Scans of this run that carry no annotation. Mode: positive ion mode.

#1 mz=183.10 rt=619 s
productMz: [94.940,112.849,119.013,123.038,124.932,137.005,139.043,140.889,141.907,147.089,151.105,153.043,154.984,164.989,166.119]
y: [6.7,3.5,10.9,20.3,7.1,7.5,2.0,4.1,15.4,2.4,2.1,2.4,7.3,100.0,4.9]

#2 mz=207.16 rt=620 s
productMz: [116.925,130.936,135.032,137.033,147.124,151.075,161.031,161.955,163.047,164.166,165.075,171.222,174.982,178.160,179.222,188.985,190.077,198.918]
y: [32.4,57.3,3.9,3.6,8.4,6.3,13.0,10.9,7.2,6.2,17.1,3.7,12.5,3.0,24.2,100.0,16.6,3.4]

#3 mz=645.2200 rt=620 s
productMz: [414.315,433.089,541.077,581.566,583.171,591.266,599.327,600.546,601.262,602.313,608.363,609.070,613.395,623.429,626.222,627.124,628.279,635.883]
y: [6.0,7.4,6.0,10.6,7.4,12.0,5.9,17.1,23.9,6.4,5.3,21.4,7.4,6.3,28.3,100.0,20.5,11.3]

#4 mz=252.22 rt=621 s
productMz: [131.012,152.029,189.190,192.199,206.065,206.980,208.021,210.013,216.019,219.969,223.985,224.894,234.026,235.055]
y: [4.1,2.1,2.5,7.1,10.9,100.0,8.0,5.5,2.8,3.2,7.0,2.2,73.9,16.3]

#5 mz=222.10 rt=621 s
productMz: [87.918,97.959,102.063,116.137,129.996,144.150,148.014,152.011,162.042,176.143,178.200,179.923,194.131,203.010,204.059,205.011]
y: [5.9,2.3,2.5,6.6,10.2,3.3,21.5,2.1,2.5,5.8,4.2,4.2,4.2,2.9,100.0,2.6]

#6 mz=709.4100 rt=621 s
productMz: [456.376,534.473,594.229,611.021,636.714,647.272,648.530,650.271,655.276,665.277,666.144,673.236,674.095,687.479,691.135,691.839,692.534,700.055]
y: [2.9,2.7,4.6,4.2,3.2,3.5,2.9,4.0,4.4,18.5,9.0,7.3,4.1,4.9,100.0,12.8,6.7,17.2]

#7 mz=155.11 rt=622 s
productMz: [56.923,72.909,83.055,83.946,84.959,94.968,97.011,109.031,110.915,112.923,113.891,119.128,126.970,137.058,138.019]
y: [2.8,17.9,2.7,4.7,3.3,15.5,4.7,20.3,5.1,24.5,24.6,4.7,23.1,100.0,6.5]

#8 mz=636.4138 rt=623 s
productMz: [221.061,265.040,309.058,353.299,397.189,459.126,503.338,573.134,574.225,576.050,591.148,592.204,600.072,601.013,618.186,619.125,626.909]
y: [4.6,6.1,3.3,2.2,2.7,2.4,4.0,2.3,3.0,3.1,100.0,6.3,4.0,3.5,31.2,15.8,2.4]

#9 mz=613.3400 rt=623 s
productMz: [382.314,489.854,533.098,551.263,559.010,560.336,567.362,569.228,574.563,577.243,578.151,581.099,582.735,585.290,594.440,595.197,596.121,604.041]
y: [4.2,4.8,6.8,16.0,5.1,4.1,9.5,17.2,3.9,14.3,13.5,3.8,6.1,4.6,6.8,100.0,28.4,10.6]

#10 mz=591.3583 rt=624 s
productMz: [177.169,221.123,265.047,309.156,326.992,353.118,397.126,459.186,503.245,530.239,545.244,546.138,547.175,555.164,572.519,573.218,574.180,582.397]
y: [24.5,17.0,21.3,22.4,11.2,18.7,17.6,11.2,23.7,11.6,11.0,11.8,59.9,20.3,28.0,100.0,34.2,13.2]

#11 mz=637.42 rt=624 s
productMz: [221.021,265.157,308.998,354.017,547.081,548.347,575.269,578.467,591.290,592.203,593.159,594.274,601.223,602.172,605.246,619.107,619.629,620.241]
y: [2.9,4.3,3.3,2.9,3.2,4.9,5.9,2.8,50.6,100.0,9.2,3.0,10.2,4.1,3.2,37.8,8.0,16.0]

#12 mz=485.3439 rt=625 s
productMz: [327.192,355.030,440.197,441.193,449.246,466.979,467.489,468.208]
y: [2.5,16.0,5.4,2.3,2.7,12.9,4.2,100.0]

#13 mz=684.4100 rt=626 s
productMz: [227.129,323.242,454.271,471.170,487.272,570.191,623.281,640.347,648.322,666.372,667.218]
y: [11.9,2.0,10.3,2.5,3.5,35.1,2.5,7.9,6.8,100.0,5.5]

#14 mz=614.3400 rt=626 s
productMz: [332.083,468.422,552.283,553.272,554.302,560.051,568.374,570.189,571.284,578.247,579.174,582.047,587.381,596.072,596.714,597.302,605.894,612.766]
y: [6.6,5.9,15.4,8.0,7.9,5.2,4.4,33.1,4.7,25.5,8.4,7.0,7.1,100.0,16.5,33.2,4.5,15.9]

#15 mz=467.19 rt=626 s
productMz: [335.190,352.092,389.134,404.111,417.095,421.104,422.176,431.066,432.098,435.001,448.280,449.052,450.103]
y: [7.8,30.7,3.0,8.4,7.7,7.0,21.0,4.2,9.2,4.1,9.9,100.0,19.8]

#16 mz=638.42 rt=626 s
productMz: [504.371,548.365,565.723,570.302,576.911,584.234,592.153,593.204,594.297,602.223,602.844,606.136,620.150,621.111,621.782,628.911,629.685,630.242]
y: [3.9,8.3,4.1,4.7,3.9,4.9,21.6,34.2,36.1,3.9,4.8,7.0,100.0,51.7,5.4,17.2,10.4,4.5]

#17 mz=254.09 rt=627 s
productMz: [87.992,102.072,114.942,121.864,130.026,148.142,158.008,162.032,179.963,194.017,207.114,208.104,209.071,217.987,226.137,235.034,236.008,237.071]
y: [2.7,2.8,9.0,2.9,3.6,6.3,18.6,6.1,21.4,7.1,2.9,12.7,3.3,2.2,3.3,10.4,100.0,7.1]

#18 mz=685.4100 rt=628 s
productMz: [227.172,228.113,454.315,455.244,553.461,570.228,571.181,639.088,640.200,640.767,641.472,648.761,649.299,650.107,653.915,666.286,667.286,668.208]
y: [16.1,3.3,15.0,5.2,5.7,52.3,18.6,4.0,4.0,6.8,10.6,3.3,6.1,3.6,3.5,84.7,100.0,14.7]

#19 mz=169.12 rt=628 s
productMz: [108.939,110.972,123.029,127.009,151.019]
y: [8.7,100.0,3.5,10.7,15.6]

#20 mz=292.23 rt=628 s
productMz: [152.179,166.075,188.082,230.055,232.031,234.245,246.179,246.938,248.149,249.067,250.134,256.061,257.191,260.221,264.123,274.103,275.064,282.846]
y: [3.8,100.0,4.8,3.3,2.7,2.8,12.3,3.8,13.5,2.6,3.7,4.1,2.8,2.9,4.3,71.2,15.2,4.3]

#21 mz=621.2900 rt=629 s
productMz: [304.213,305.089,426.260,500.205,521.160,541.170,559.354,560.307,567.039,576.545,577.495,585.225,586.282,602.234,603.128,603.679,604.182,611.660]
y: [6.8,4.1,14.6,8.3,3.9,5.5,8.2,10.5,4.4,5.8,9.9,16.2,5.6,8.0,100.0,8.7,19.8,8.4]

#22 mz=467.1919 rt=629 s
productMz: [335.184,352.036,353.104,404.116,405.113,406.121,417.172,418.161,421.112,422.116,423.206,424.123,432.174,433.174,439.237,449.175,450.132,451.158]
y: [6.2,28.1,8.7,8.6,4.4,4.5,6.9,6.1,6.6,26.5,13.8,4.1,16.3,8.9,4.3,100.0,82.4,22.1]

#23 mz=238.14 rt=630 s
productMz: [149.149,162.163,178.111,192.101,193.034,193.931,196.058,202.129,203.079,206.130,207.074,209.958,216.913,220.039,221.044]
y: [2.5,2.3,6.2,14.0,10.4,7.8,7.2,4.1,5.7,3.0,4.1,7.8,2.2,100.0,10.7]

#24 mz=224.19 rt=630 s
productMz: [124.016,128.059,130.038,148.161,164.104,164.958,165.975,167.967,178.048,179.021,180.110,182.010,183.042,192.135,195.189,196.065,205.988,207.030]
y: [4.4,4.5,5.9,3.3,15.6,8.1,5.3,6.4,14.1,5.8,4.0,7.3,7.2,4.5,5.1,14.5,100.0,79.6]

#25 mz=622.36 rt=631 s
productMz: [235.214,491.289,542.154,543.206,558.798,560.149,562.488,576.117,578.265,586.200,587.083,590.076,594.177,604.162,605.132,606.280,612.590,613.196]
y: [3.7,3.0,4.8,3.2,5.2,5.9,5.5,4.5,13.3,10.2,16.7,2.9,5.0,48.3,100.0,3.2,6.6,10.3]

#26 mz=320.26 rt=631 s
productMz: [119.124,121.155,149.148,161.112,192.196,232.038,248.186,260.298,274.156,275.154,276.144,277.242,284.182,285.162,288.126,292.160,302.090,303.058]
y: [3.5,7.9,4.4,4.5,7.4,4.4,3.6,3.4,15.7,6.8,16.5,3.9,7.2,6.0,3.4,4.5,100.0,10.7]

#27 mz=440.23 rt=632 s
productMz: [317.081,345.132,351.163,360.043,377.914,380.982,387.211,394.215,395.197,396.211,397.162,404.221,405.189,410.206,412.847,421.381,422.157,423.137]
y: [23.5,10.8,4.0,4.1,5.2,3.4,3.5,10.6,6.6,7.9,6.1,13.3,14.7,4.7,4.6,17.1,100.0,48.6]

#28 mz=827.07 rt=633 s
productMz: [357.111,446.316,454.330,677.307,684.363,698.473,710.963,714.220,747.358,764.262,782.360,783.427,790.483,791.314,795.081,796.307,808.208,809.148]
y: [8.7,7.9,7.6,12.8,8.7,6.7,7.3,7.0,11.6,13.0,12.1,12.1,42.7,12.5,14.5,10.5,66.9,100.0]

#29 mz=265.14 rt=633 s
productMz: [187.041,191.103,205.028,206.106,207.117,209.088,219.059,220.101,220.970,223.085,229.140,237.013,247.046,248.031]
y: [2.0,2.4,8.9,2.1,3.1,3.7,14.2,2.4,5.4,3.5,4.6,4.0,100.0,8.3]

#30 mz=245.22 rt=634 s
productMz: [128.041,160.050,199.174,217.107,227.052,228.169]
y: [6.8,28.2,2.5,4.0,23.2,100.0]

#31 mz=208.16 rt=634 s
productMz: [72.925,74.088,89.903,131.022,132.107,137.980,149.027,151.822,162.071,162.978,163.898,165.097,166.051,176.055,179.042,180.010,189.933,190.928]
y: [12.9,3.6,35.3,28.0,46.4,4.0,2.3,4.3,9.6,5.6,6.9,4.3,13.4,5.7,7.0,15.1,100.0,10.5]

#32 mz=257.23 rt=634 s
productMz: [113.990,114.980,197.186,198.140,211.068,213.049,215.177,220.960,239.103,240.089]
y: [3.8,4.3,20.6,15.0,2.3,2.1,5.1,2.5,13.6,100.0]

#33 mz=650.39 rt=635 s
productMz: [493.790,570.302,587.746,588.621,604.083,605.300,606.109,614.045,614.953,618.142,619.174,620.165,627.399,632.063,632.633,633.190,640.844,641.550]
y: [4.2,4.4,4.6,11.2,5.5,26.2,7.8,18.7,9.7,6.4,6.1,4.4,3.5,100.0,19.4,24.3,11.5,3.7]

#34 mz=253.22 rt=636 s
productMz: [153.089,171.005,175.172,189.150,191.134,193.094,194.235,195.024,197.040,207.034,208.095,209.140,211.146,217.078,221.057,225.017,235.082,236.141]
y: [4.6,3.2,3.6,6.0,3.6,8.1,2.8,3.6,3.5,23.2,56.6,3.1,4.1,8.9,4.9,5.4,100.0,11.6]

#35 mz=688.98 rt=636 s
productMz: [335.208,424.259,547.231,599.257,605.936,626.527,627.149,635.078,643.200,644.392,645.151,648.622,652.003,652.988,656.229,670.131,671.247,672.099]
y: [5.0,4.3,7.2,6.2,4.3,6.1,10.3,7.5,7.5,16.0,8.5,5.2,7.1,23.6,4.5,59.0,100.0,4.8]

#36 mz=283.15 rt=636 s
productMz: [154.988,174.940,183.056,211.202,213.073,219.162,221.068,222.970,237.060,238.056,239.185,241.208,247.083,251.104,255.167,264.281,265.025,266.059]
y: [2.6,2.6,2.8,2.7,4.9,4.0,4.6,5.7,18.1,3.1,5.9,6.7,14.2,6.3,7.9,5.9,100.0,9.0]

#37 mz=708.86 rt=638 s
productMz: [478.392,495.296,626.618,646.211,647.399,650.674,662.207,663.183,664.247,665.232,672.208,673.179,676.797,677.541,690.141,691.138,693.523,700.445]
y: [6.0,6.8,7.8,7.3,10.7,6.3,6.2,6.1,21.2,21.2,20.4,25.7,8.6,11.2,100.0,74.7,6.1,7.3]

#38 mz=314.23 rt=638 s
productMz: [250.024,251.005,252.061,254.052,255.135,268.095,269.204,270.142,271.067,278.029,279.061,282.162,285.229,286.097,296.084,297.003,304.695,305.241]
y: [4.5,26.7,3.1,14.4,5.0,16.8,7.6,17.9,3.7,6.4,5.8,20.2,3.4,8.9,100.0,55.7,3.1,4.1]

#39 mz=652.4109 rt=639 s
productMz: [308.800,353.073,398.153,561.784,579.273,592.410,607.097,609.276,609.989,617.318,618.032,634.686,635.247,636.230,644.097]
y: [2.5,4.1,2.1,2.4,2.0,4.2,2.5,7.7,3.4,7.1,4.1,6.0,48.4,100.0,2.4]

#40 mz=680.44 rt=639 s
productMz: [265.137,309.297,397.094,441.132,547.065,582.273,591.242,599.343,617.062,618.226,635.242,636.228,643.997,651.364,657.821,661.683,662.221,663.151]
y: [7.8,4.4,8.0,5.5,4.1,4.3,11.1,4.8,4.1,6.2,100.0,14.5,6.6,4.4,4.6,10.3,48.2,21.6]

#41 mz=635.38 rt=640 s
productMz: [221.098,265.095,353.029,397.269,484.975,503.426,529.127,547.166,555.203,573.075,573.609,574.244,589.154,591.108,599.253,613.807,617.072,618.133]
y: [5.4,5.3,12.2,5.1,3.9,3.7,5.9,11.9,5.2,3.6,4.6,3.8,8.3,24.5,18.8,3.9,100.0,30.0]

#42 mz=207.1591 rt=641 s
productMz: [72.900,116.918,130.948,147.071,149.094,150.966,161.053,163.096,165.063,175.141,179.001,189.069,189.983]
y: [50.4,6.1,100.0,2.8,2.3,2.1,3.2,3.6,3.4,3.2,7.7,30.2,2.5]

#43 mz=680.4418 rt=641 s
productMz: [265.152,309.120,353.058,354.065,397.117,503.141,547.261,591.195,601.218,635.215,636.241,637.359,638.201,645.025,663.111,664.091,672.271]
y: [2.1,3.8,4.3,2.4,6.1,2.0,4.4,3.2,3.2,100.0,42.1,3.7,5.6,5.1,25.1,13.8,5.7]

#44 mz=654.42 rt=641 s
productMz: [353.135,487.515,508.190,574.155,583.093,592.195,593.347,594.250,600.195,610.343,611.216,618.415,619.122,632.088,636.208,637.199,638.313,645.011]
y: [2.3,2.1,3.0,2.8,2.4,2.5,4.3,2.0,4.7,6.6,3.2,5.2,6.9,6.4,93.6,100.0,3.3,5.4]

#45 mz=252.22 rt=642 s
productMz: [130.954,192.031,207.015,210.182,224.074,234.088,235.046]
y: [2.4,3.0,100.0,3.1,3.3,34.6,6.1]

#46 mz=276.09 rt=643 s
productMz: [172.147,176.191,214.171,216.152,218.108,220.120,229.022,229.975,231.019,232.029,234.089,240.029,244.096,246.966,248.154,257.073,258.086,259.145]
y: [4.3,3.9,6.7,10.3,4.0,4.7,5.1,18.4,5.8,7.9,26.7,9.8,9.4,4.7,7.4,25.3,100.0,6.0]

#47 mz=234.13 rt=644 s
productMz: [174.040,188.126,190.050,192.103,206.072,216.085,217.025]
y: [2.8,4.3,7.9,2.8,3.1,24.7,100.0]

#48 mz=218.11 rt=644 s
productMz: [82.935,83.946,110.905,111.949,126.032,128.924,130.015,155.000,155.995,167.937,172.118,173.029,174.062,186.127,190.064,199.066,200.044,201.078]
y: [4.5,4.3,6.7,9.5,2.4,4.9,2.6,43.2,100.0,6.5,2.5,23.4,60.3,3.7,5.2,11.4,66.5,3.4]

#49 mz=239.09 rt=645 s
productMz: [136.960,151.129,175.084,177.082,179.140,181.069,183.166,191.158,193.079,197.223,203.072,207.051,209.187,211.185,220.069,221.031,221.955,230.058]
y: [2.4,2.3,4.0,3.5,7.6,3.5,2.4,3.5,15.9,5.9,7.0,3.8,2.7,10.2,4.1,100.0,5.7,2.7]

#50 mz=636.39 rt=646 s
productMz: [259.102,398.661,422.697,556.219,574.369,582.318,591.193,592.094,592.996,600.078,601.100,603.920,608.242,617.994,618.999,619.595,626.613,627.201]
y: [5.1,3.7,3.7,5.1,5.2,7.0,7.4,21.1,7.9,13.5,8.4,6.7,4.1,100.0,50.8,8.5,4.8,6.5]

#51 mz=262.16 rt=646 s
productMz: [176.088,188.188,200.141,203.987,205.951,216.110,217.091,218.060,219.028,219.927,226.069,227.080,230.128,232.994,234.138,243.120,243.983,245.080]
y: [3.2,3.3,3.6,3.1,4.3,25.8,9.5,7.2,6.4,28.9,4.1,7.5,4.1,3.9,10.0,5.4,100.0,13.6]

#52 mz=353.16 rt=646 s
productMz: [235.042,272.223,289.110,293.121,306.174,307.050,308.088,309.028,310.144,311.323,316.177,317.117,321.018,325.129,334.245,335.020,336.062,353.156]
y: [2.5,2.3,3.8,2.5,5.5,12.6,7.6,10.9,4.0,2.4,2.1,20.3,2.3,5.9,22.1,100.0,16.3,5.7]

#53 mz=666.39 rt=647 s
productMz: [235.101,397.063,454.705,547.199,577.111,595.320,605.106,620.233,622.278,623.178,630.277,631.186,634.097,636.403,638.149,648.223,649.192,656.834]
y: [3.6,2.9,4.3,2.8,3.9,2.8,4.0,4.9,7.9,8.3,7.8,14.7,5.8,3.4,3.3,55.3,100.0,3.0]

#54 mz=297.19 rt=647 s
productMz: [109.075,154.973,158.980,173.043,219.084,233.108,237.111,240.981,251.079,252.098,253.283,255.118,261.022,265.109,269.113,278.076,279.037,280.162]
y: [3.8,3.0,3.0,5.6,3.2,3.8,15.7,3.1,14.5,3.9,4.7,3.5,12.7,2.9,4.5,4.1,100.0,10.7]

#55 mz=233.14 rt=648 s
productMz: [172.960,187.142,191.052,205.034,215.118,216.027]
y: [4.9,3.9,3.8,4.3,30.3,100.0]

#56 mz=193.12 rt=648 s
productMz: [110.873,119.094,122.963,124.953,133.047,134.915,137.015,147.042,149.139,150.016,151.036,151.979,164.988,175.040,175.979,178.089]
y: [3.6,2.9,2.1,2.5,24.3,14.7,2.6,13.5,7.3,5.0,15.3,2.7,14.1,100.0,4.4,3.7]

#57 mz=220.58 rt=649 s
productMz: [110.039,160.065,161.048,165.046,174.076,175.134,176.071,177.097,178.076,178.970,188.068,189.071,189.978,192.110,193.059,202.049,203.051,204.063]
y: [6.6,8.1,10.5,8.0,13.4,7.2,12.5,14.1,13.9,13.8,5.5,6.6,5.7,14.7,17.1,100.0,87.6,5.6]

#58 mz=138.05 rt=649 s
productMz: [55.912,69.090,82.075,84.027,94.132,94.962,95.944,96.895,109.111,110.041,120.074,121.056]
y: [3.9,11.1,6.8,2.6,2.5,16.3,100.0,4.1,2.3,48.3,53.9,31.2]

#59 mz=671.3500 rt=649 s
productMz: [284.755,609.183,611.027,613.375,614.384,617.996,625.313,626.020,626.939,627.488,628.458,635.241,637.194,639.640,652.581,653.233,654.101,662.303]
y: [3.0,5.5,2.5,100.0,22.4,3.1,2.6,3.0,9.2,5.1,2.3,4.5,2.7,4.3,3.9,57.9,16.0,4.2]

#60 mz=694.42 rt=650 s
productMz: [607.059,614.280,632.060,639.357,648.512,649.140,650.252,655.366,659.092,662.073,662.969,675.628,676.143,677.194,678.314,681.738,684.643,685.534]
y: [6.5,5.9,7.7,6.0,8.2,39.5,27.7,7.0,6.9,7.6,13.3,25.7,100.0,46.7,10.3,9.2,6.9,8.9]

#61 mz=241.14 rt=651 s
productMz: [139.011,162.117,163.103,167.074,177.039,181.017,183.003,195.152,195.995,197.163,199.076,205.180,209.050,213.016,223.040,224.157,226.229,241.143]
y: [3.3,2.3,2.6,5.1,4.1,7.3,2.3,7.6,4.8,3.4,4.4,10.7,3.4,11.1,100.0,8.1,2.3,18.4]

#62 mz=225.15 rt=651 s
productMz: [128.036,128.994,139.029,151.062,164.068,164.990,167.056,169.136,177.052,178.967,180.149,181.064,183.077,189.006,193.144,197.218,207.061,207.998]
y: [3.3,2.4,3.9,2.8,3.2,6.9,5.6,2.9,4.4,8.2,4.0,5.9,3.8,9.8,4.6,7.5,100.0,11.2]

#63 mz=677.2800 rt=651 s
productMz: [513.083,542.765,585.899,615.309,616.432,631.254,632.221,633.177,634.307,640.268,641.135,642.204,644.204,645.342,658.219,659.142,660.066,668.269]
y: [6.9,7.5,5.7,6.3,6.9,7.3,14.6,10.4,6.8,11.7,81.9,6.5,7.3,8.3,28.5,100.0,19.1,6.8]

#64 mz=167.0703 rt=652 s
productMz: [94.982,98.902,107.010,108.951,110.934,121.116,123.014,124.934,126.010,131.071,137.136,138.948,148.986,149.892]
y: [3.9,4.0,18.0,30.9,7.2,10.4,3.4,98.8,6.0,4.1,2.0,36.6,100.0,4.3]

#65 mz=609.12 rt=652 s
productMz: [248.156,297.207,321.147,338.169,546.207,547.142,563.214,564.047,565.303,572.263,573.015,573.877,575.181,581.072,590.261,591.177,592.103,599.443]
y: [5.4,5.2,58.9,83.4,13.5,6.5,9.4,66.1,26.9,10.0,20.8,9.2,5.4,59.2,62.5,94.5,100.0,5.4]

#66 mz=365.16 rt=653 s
productMz: [287.271,291.055,301.072,302.090,303.139,304.185,311.033,318.148,319.060,320.193,321.192,329.017,333.079,337.209,346.220,347.113,348.177,356.411]
y: [2.8,4.2,5.8,3.9,4.9,3.1,3.1,4.5,18.9,11.7,8.0,12.6,2.9,4.1,17.0,100.0,13.4,2.4]

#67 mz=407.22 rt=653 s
productMz: [309.321,310.068,319.222,343.226,345.217,347.108,353.190,361.067,362.167,363.197,371.170,375.218,377.164,378.292,388.271,389.072,390.195,397.738]
y: [6.2,5.4,3.6,9.4,5.2,4.6,4.2,16.0,10.7,9.5,12.8,3.5,12.1,9.4,7.1,100.0,21.9,3.5]

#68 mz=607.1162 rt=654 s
productMz: [248.128,277.034,321.103,338.082,503.322,544.010,552.981,560.916,562.039,563.116,570.250,570.933,571.998,579.265,588.219,589.126,590.064,597.721]
y: [7.8,9.4,67.5,71.8,6.8,14.4,9.1,18.6,63.4,16.7,8.4,15.5,14.4,65.5,75.9,100.0,88.1,11.0]

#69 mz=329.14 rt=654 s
productMz: [174.097,187.077,201.139,202.071,249.252,255.244,265.140,283.170,284.056,285.077,287.047,293.100,297.140,301.186,310.290,311.053,312.043,320.284]
y: [4.2,11.9,3.1,2.9,3.4,3.2,17.3,10.6,3.0,11.9,4.6,40.4,4.5,7.7,4.8,100.0,8.1,3.2]

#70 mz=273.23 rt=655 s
productMz: [113.921,128.041,160.031,182.066,214.161,224.144,227.138,245.109,255.090,256.060]
y: [52.8,2.7,6.2,25.8,100.0,7.2,2.9,2.2,15.6,7.9]

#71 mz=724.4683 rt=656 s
productMz: [309.090,353.037,485.215,530.597,599.538,635.101,647.118,662.273,670.172,679.213,680.369,681.240,687.999,688.836,705.553,706.158,707.013,714.955]
y: [5.7,3.9,3.3,3.3,3.1,8.1,5.4,8.2,3.9,100.0,6.0,4.4,8.3,3.9,5.3,50.2,13.0,8.8]

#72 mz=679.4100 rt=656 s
productMz: [265.138,298.932,308.963,390.187,473.235,529.515,573.414,579.149,597.387,617.908,635.226,636.340,642.915,644.368,647.295,660.552,661.208,662.134]
y: [8.4,4.7,4.3,4.8,4.3,5.0,4.4,6.0,6.2,9.0,24.1,10.5,11.9,8.2,13.0,25.5,100.0,26.9]

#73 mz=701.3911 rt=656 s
productMz: [461.883,509.220,543.039,637.187,639.371,641.203,647.638,655.240,657.107,665.355,666.344,669.368,671.547,678.690,683.046,683.552,684.253,691.856]
y: [6.5,9.6,8.0,6.3,6.3,8.2,6.9,8.5,15.5,26.0,10.0,6.5,7.9,6.1,100.0,32.7,28.5,17.7]

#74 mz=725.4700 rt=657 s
productMz: [461.066,525.211,592.119,626.282,643.174,662.997,671.152,679.225,680.210,681.276,689.123,690.186,697.590,698.621,706.724,707.272,708.227,716.060]
y: [8.7,7.6,5.6,5.7,8.3,5.9,10.4,30.1,73.6,13.1,31.4,12.3,7.0,8.1,16.9,100.0,55.5,5.8]

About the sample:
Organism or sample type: Spheciospongia vesparium
Acquired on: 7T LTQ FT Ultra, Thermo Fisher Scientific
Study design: Dissolved organic matter in reef seawater was profiled to test how sponge metabolism changes its composition. Seawater entering (inhalant) and exiting (exhalent) two Caribbean sponge species was compared with off reef seawater.
Method: reverse phase LC, positive ESI, FT-ICR
Setting: near-shore hard bottom reef
Material: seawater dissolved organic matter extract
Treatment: exhalent seawater
Dataset: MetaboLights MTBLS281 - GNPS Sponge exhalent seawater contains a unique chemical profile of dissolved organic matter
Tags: Coral reef sea water
